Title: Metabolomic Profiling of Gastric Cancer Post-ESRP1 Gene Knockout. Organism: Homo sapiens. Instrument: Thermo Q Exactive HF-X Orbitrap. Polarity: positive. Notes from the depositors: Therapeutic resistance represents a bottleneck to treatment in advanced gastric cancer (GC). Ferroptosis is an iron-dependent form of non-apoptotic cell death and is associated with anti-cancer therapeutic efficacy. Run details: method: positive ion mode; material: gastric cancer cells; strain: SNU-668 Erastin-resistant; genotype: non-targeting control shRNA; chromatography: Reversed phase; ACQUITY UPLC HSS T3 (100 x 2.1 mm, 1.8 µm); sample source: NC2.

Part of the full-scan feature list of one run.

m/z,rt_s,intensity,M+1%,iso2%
108.086,98,4.0e6,-,-
166.124,98,2.5e6,-,-
134.068,98,1.5e6,-,-
126.109,98,1.0e6,-,-
122.068,98,8.8e5,-,-
135.074,98,4.0e6,-,-
120.085,98,3.9e6,-,-
166.076,98,3.0e6,-,-
120.088,98,1.9e6,-,-
153.085,98,1.2e6,-,-
99.075,98,1.1e6,-,-
137.132,98,1.1e6,-,-
193.099,99,5.8e6,14,-
154.091,99,3.1e6,-,-
98.068,99,2.7e6,-,-
209.073,99,2.1e6,-,-
111.074,99,2.0e6,-,-
172.114,99,1.8e6,-,-
445.119,99,1.4e6,-,-
371.100,99,1.4e6,30,-
77.039,99,1.0e6,-,-
170.111,99,1.0e7,-,-
189.097,99,4.1e6,-,-
93.070,99,2.9e6,-,-
239.092,99,1.7e6,-,-
94.073,99,1.6e6,-,-
123.100,99,1.6e6,-,-
171.159,100,2.9e6,-,-
105.067,100,2.5e6,-,-
125.138,100,1.4e6,-,-
355.069,100,1.1e6,-,-
226.024,100,9.5e5,-,-
296.065,100,8.6e5,-,-
285.153,100,8.4e5,-,-
96.056,100,8.3e5,-,-
215.081,100,8.1e5,-,-
336.196,100,1.1e6,-,-
79.055,100,2.8e6,-,-
137.060,100,2.1e6,-,-
125.088,100,9.7e5,-,-
89.060,100,8.8e5,-,-
150.063,100,8.6e5,-,-
303.058,100,8.0e5,-,-
131.049,101,1.2e7,-,-
82.066,101,1.0e7,-,-
110.009,101,8.1e6,-,-
121.065,101,7.7e6,-,-
93.070,101,3.9e6,-,-
167.083,101,3.0e6,-,-
101.060,101,1.5e6,-,-
221.153,101,1.1e6,-,-
205.195,101,8.8e5,-,-
104.115,101,8.3e5,-,-
107.049,101,1.0e7,9,-
91.055,101,9.7e6,-,-
145.049,101,2.7e6,-,-
119.073,101,2.3e6,-,-
163.112,101,2.2e6,-,-
89.071,101,1.2e6,-,-
331.164,101,9.0e5,-,-
91.058,102,7.4e6,-,-
149.060,102,7.1e6,-,-
118.065,102,3.2e6,-,-
234.061,102,3.0e6,-,-
105.070,102,1.7e6,-,-
84.960,102,1.6e6,-,-
210.050,102,1.6e6,-,-
126.115,102,1.4e7,-,-
204.042,102,3.9e6,-,-
136.076,102,9.4e5,-,-
188.068,103,1.0e7,11,-
73.047,103,6.1e6,-,-
166.094,103,6.0e6,-,-
104.058,103,4.9e6,-,-
166.044,103,4.1e6,8,-
102.047,103,2.5e6,-,-
77.039,103,1.6e6,-,-
166.073,103,1.1e6,-,-
166.129,103,1.0e6,-,-
92.058,103,8.5e5,-,-
163.027,103,8.1e5,-,-
302.124,103,2.1e6,-,-
166.079,104,5.0e6,-,-
120.077,104,3.2e6,-,-
94.065,104,1.1e6,-,-
132.052,104,1.0e6,-,-
280.162,104,8.3e5,-,-
82.066,104,9.9e6,-,-
77.039,105,1.0e6,-,-
166.123,105,1.5e6,-,-
251.164,105,1.3e6,-,-
136.021,105,1.3e6,-,-
148.051,105,1.3e6,-,-
107.001,106,1.8e6,-,-
120.106,106,1.6e6,-,-
119.086,106,3.7e6,-,-
87.994,106,9.5e5,-,-
152.036,107,1.1e6,-,-
175.001,107,7.7e6,-,-
153.127,107,1.1e6,-,-
110.009,108,8.0e6,-,-
102.971,108,1.3e6,-,-
204.123,108,9.1e5,-,-
82.538,108,8.3e6,-,-
102.092,108,6.4e6,-,-
94.045,108,1.7e6,-,-
165.061,108,1.4e6,-,-
105.003,109,9.9e6,-,-
114.073,109,7.4e6,-,-
97.008,109,9.1e5,-,-
119.086,109,3.6e6,-,-
86.993,110,5.7e6,-,-
103.054,111,1.2e7,-,-
110.009,111,8.8e6,-,-
88.076,111,6.5e6,-,-
88.991,111,1.2e6,-,-
163.045,111,8.6e5,-,-
114.073,112,7.9e6,-,-
73.065,112,4.1e6,-,-
222.112,112,2.4e6,-,-
106.004,112,1.7e6,-,-
132.077,112,1.7e6,-,-
87.081,112,1.5e6,-,-
104.107,113,7.1e6,6,-
127.112,113,1.7e6,-,-
179.990,113,1.3e6,-,-
110.009,114,8.0e6,-,-
82.538,114,9.4e6,-,-
134.045,114,1.7e6,-,-
82.066,115,1.1e7,-,-
114.073,115,8.4e6,-,-
114.091,115,4.6e6,-,-
127.039,115,1.8e6,-,-
215.164,115,8.4e5,-,-
111.117,115,2.5e6,-,-
74.061,116,2.7e6,-,-
105.004,116,1.0e7,-,-
98.984,116,7.2e6,-,-
88.076,116,7.0e6,-,-
100.025,116,4.1e6,-,-
109.101,116,2.2e6,-,-
120.066,116,2.2e6,-,-
149.023,117,1.2e7,-,-
102.092,117,5.3e6,-,-
184.969,117,1.5e6,-,-
123.014,118,1.3e6,-,-
103.112,119,7.1e6,-,-
114.091,119,5.2e6,-,-
163.039,119,5.2e6,-,-
183.080,119,4.9e6,-,-
95.086,119,1.1e6,-,-
145.122,119,1.3e6,-,-
159.969,119,1.1e6,-,-
100.025,120,4.9e6,-,-
88.076,121,6.2e6,-,-
84.096,121,9.0e5,-,-
102.092,122,4.5e6,-,-
132.077,122,1.9e6,-,-
249.184,122,1.9e6,-,-
83.038,122,1.7e6,-,-
161.096,122,4.2e6,-,-
119.086,122,3.8e6,-,-
362.155,122,1.2e6,-,-
84.078,122,9.0e5,-,-
141.958,123,2.5e6,-,-
129.127,123,1.1e6,-,-
103.112,123,6.4e6,-,-
114.073,124,8.5e6,-,-
146.030,124,1.8e6,-,-
110.009,125,9.9e6,-,-
182.103,126,1.5e6,-,-
132.077,126,1.5e6,-,-
102.092,127,6.4e6,-,-
71.030,127,1.5e6,-,-
123.040,128,3.0e6,-,-
84.078,128,1.0e6,-,-
82.014,129,4.3e6,-,-
73.532,129,4.2e6,-,-
88.076,130,6.4e6,-,-
82.066,131,1.1e7,-,-
114.091,131,6.0e6,-,-
120.024,131,8.7e5,-,-
100.025,131,7.7e6,3,-
419.176,131,2.9e6,16,-
194.117,131,1.7e6,-,-
221.077,131,8.7e5,-,-
94.045,132,9.9e6,-,-
94.045,132,1.1e7,-,-
82.014,132,4.8e6,-,-
83.536,132,4.4e6,-,-
123.040,132,3.8e6,-,-
219.133,132,1.5e6,-,-
79.018,133,1.2e6,-,-
82.066,133,1.1e7,-,-
95.049,133,1.3e6,-,-
102.092,134,7.6e6,-,-
82.014,134,5.0e6,-,-
119.086,134,3.0e6,-,-
250.093,134,2.5e6,11,-
212.121,134,2.3e6,18,-
117.991,134,1.1e6,-,-
113.964,134,1.7e6,-,-
136.076,135,1.0e6,-,-
295.128,135,9.7e5,-,-
246.144,135,8.1e5,-,-
100.025,136,9.2e6,-,-
103.112,136,4.2e6,-,-
95.049,136,1.4e6,-,-
70.013,136,9.9e5,-,-
82.014,136,5.7e6,-,-
90.526,136,3.9e6,-,-
98.512,136,1.1e6,-,-
441.215,137,2.5e6,-,-
440.965,137,2.0e6,59,-
587.618,137,1.7e6,111,-
82.066,138,1.2e7,-,-
90.526,138,3.5e6,-,-
272.160,138,8.8e5,-,-
114.074,139,8.2e6,4,-
83.536,139,5.6e6,-,-
254.817,139,2.4e6,33,-
260.160,139,9.9e5,-,-
381.721,140,1.7e6,38,-
114.074,140,8.2e6,4,-
544.920,140,1.2e6,58,-
123.040,140,6.3e6,-,-
82.014,140,5.7e6,-,-
346.517,140,1.1e6,54,-
136.076,140,1.0e6,-,-
209.126,140,9.1e5,-,-
474.239,141,1.6e6,-,-
85.029,141,1.2e6,-,-
365.524,141,8.4e5,-,-
355.676,142,5.4e6,34,-
318.166,142,1.9e6,-,-
386.555,142,4.4e6,62,-
208.647,142,1.8e6,-,-
473.989,142,1.3e6,64,-
95.049,142,1.0e6,-,-
295.181,143,2.3e6,29,-
203.139,143,1.6e6,-,-
579.329,143,1.1e6,57,-
103.112,143,5.4e6,-,-
490.712,143,4.4e6,51,-
355.565,143,2.0e6,43,-
346.196,143,1.7e6,-,-
688.155,143,1.3e6,29,-
344.581,143,1.1e6,-,-
237.123,143,8.2e5,-,-
223.107,144,1.0e7,14,-
180.088,144,2.0e6,-,-
142.061,144,1.5e6,-,-
334.800,144,9.1e5,-,-
151.066,144,8.6e5,-,-
242.099,144,2.3e6,-,-
249.126,144,1.7e6,-,-
202.107,144,1.2e6,-,-
655.651,144,1.1e6,90,-
415.221,144,9.9e5,69,-
86.097,145,6.2e6,-,-
176.074,145,6.0e6,8,-
189.123,145,5.2e6,-,-
196.097,145,3.0e6,-,-
136.076,145,1.6e6,-,-
384.187,145,5.5e6,38,-
233.149,145,1.5e6,-,-
320.158,146,8.6e5,-,-
88.076,146,5.6e6,-,-
119.086,146,2.4e6,-,-
394.171,146,1.5e6,28,-
452.176,146,9.6e5,-,-
272.160,146,9.6e5,-,-
82.066,147,1.3e7,-,-
102.092,147,8.2e6,-,-
312.191,147,1.4e6,-,-
334.200,147,8.2e5,-,-
103.112,147,6.7e6,-,-
488.733,147,1.2e6,-,-
195.122,147,9.9e5,-,-
279.133,147,8.3e5,-,-
82.014,148,5.8e6,-,-
83.536,148,5.3e6,-,-
100.076,148,2.3e6,-,-
201.123,148,2.2e6,-,-
360.212,148,1.4e6,-,-
347.191,148,8.4e5,-,-
336.155,148,8.3e5,-,-
262.613,148,8.2e5,-,-
317.181,148,1.8e6,-,-
243.133,148,1.3e6,-,-
319.945,148,1.2e6,-,-
320.196,148,9.1e5,-,-
125.112,148,3.1e6,-,-
261.144,148,2.0e6,-,-
271.176,148,1.7e6,35,-
81.521,148,1.5e6,-,-
124.041,148,9.6e5,-,-
82.066,149,1.4e7,-,-
432.700,149,3.0e6,45,-
384.114,149,3.7e6,19,-
252.072,149,1.7e6,-,-
231.170,149,1.6e6,-,-
310.858,149,1.1e6,58,-
373.207,149,9.9e5,-,-
304.150,149,9.4e5,-,-
103.112,150,6.1e6,-,-
82.014,150,5.7e6,-,-
361.171,150,9.5e5,-,-
527.281,150,9.2e5,-,-
419.705,150,6.4e6,36,-
375.678,150,2.3e6,40,-
278.407,150,9.1e5,-,-
389.239,150,9.0e5,-,-
370.539,151,4.1e6,58,-
84.084,151,1.3e6,-,-
278.156,151,1.2e6,-,-
82.066,151,1.4e7,-,-
83.536,152,5.3e6,-,-
416.723,152,1.2e6,50,-
375.187,152,1.1e7,37,-
276.180,152,6.1e6,15,-
386.171,152,9.9e5,-,-
344.181,152,8.6e5,-,-
417.245,153,9.3e6,17,-
114.074,153,8.6e6,-,-
100.025,153,8.2e6,-,-
346.676,153,4.8e6,27,-
318.166,153,1.8e6,26,-
101.025,153,1.4e6,-,-
84.096,153,1.4e6,-,-
230.123,153,8.3e5,-,-
110.009,153,1.2e7,-,-
82.014,153,6.2e6,-,-
312.191,153,1.5e6,-,-
84.067,153,1.5e6,-,-
365.192,153,1.2e6,-,-
270.192,153,8.2e5,-,-
123.040,154,6.9e6,-,-
246.144,154,3.1e6,15,-
241.154,154,1.5e6,-,-
229.154,154,4.4e6,14,-
95.049,154,1.3e6,-,-
114.074,155,8.9e6,4,-
83.086,155,3.6e6,-,-
330.167,155,1.7e6,37,-
146.117,156,8.1e6,10,-
73.532,156,7.5e6,-,-
280.129,156,1.5e6,-,-
95.049,156,1.1e6,-,-
272.233,156,1.2e6,-,-
358.196,156,9.1e5,-,-
85.078,156,8.9e5,-,-
74.531,157,1.4e6,-,-
209.165,157,1.4e6,-,-
141.051,157,1.1e6,-,-
394.171,157,8.7e5,-,-
100.025,157,8.5e6,-,-
83.038,157,5.3e6,-,-
338.134,157,1.5e6,-,-
308.686,157,1.4e6,37,-
110.009,157,1.4e7,-,-
337.150,157,1.2e6,-,-
160.082,157,9.9e5,-,-
102.034,158,1.3e6,-,-
103.112,158,7.7e6,-,-
123.040,158,7.3e6,-,-
231.170,158,1.5e6,-,-
169.046,158,1.1e6,-,-
94.546,159,2.7e6,-,-
330.201,159,1.8e6,-,-
223.107,159,1.7e6,-,-
327.841,159,1.2e6,-,-
105.004,159,5.2e6,-,-
143.073,159,2.9e6,-,-
229.118,159,1.0e6,-,-
130.065,160,1.2e7,11,-
365.181,160,2.0e6,41,-
206.094,160,1.8e6,-,-
101.025,160,1.3e6,-,-
165.061,160,9.5e5,-,-
239.148,160,8.3e5,-,-
159.091,160,1.5e7,10,-
132.081,160,7.2e6,13,-
170.060,160,6.2e6,10,-
273.071,160,4.9e6,21,-
160.076,160,2.7e6,-,-
227.079,160,2.5e6,-,-
463.227,160,2.3e6,72,-
142.065,160,1.9e6,-,-
221.092,160,1.8e6,-,-
141.006,160,1.2e6,-,-
157.076,160,1.1e6,-,-
83.015,160,9.9e5,-,-
263.043,160,8.3e5,-,-
202.016,160,8.3e5,-,-
86.097,161,4.1e6,-,-
115.054,161,1.9e6,-,-
152.039,161,1.3e6,-,-
177.091,161,1.2e6,-,-
394.728,161,1.1e6,-,-
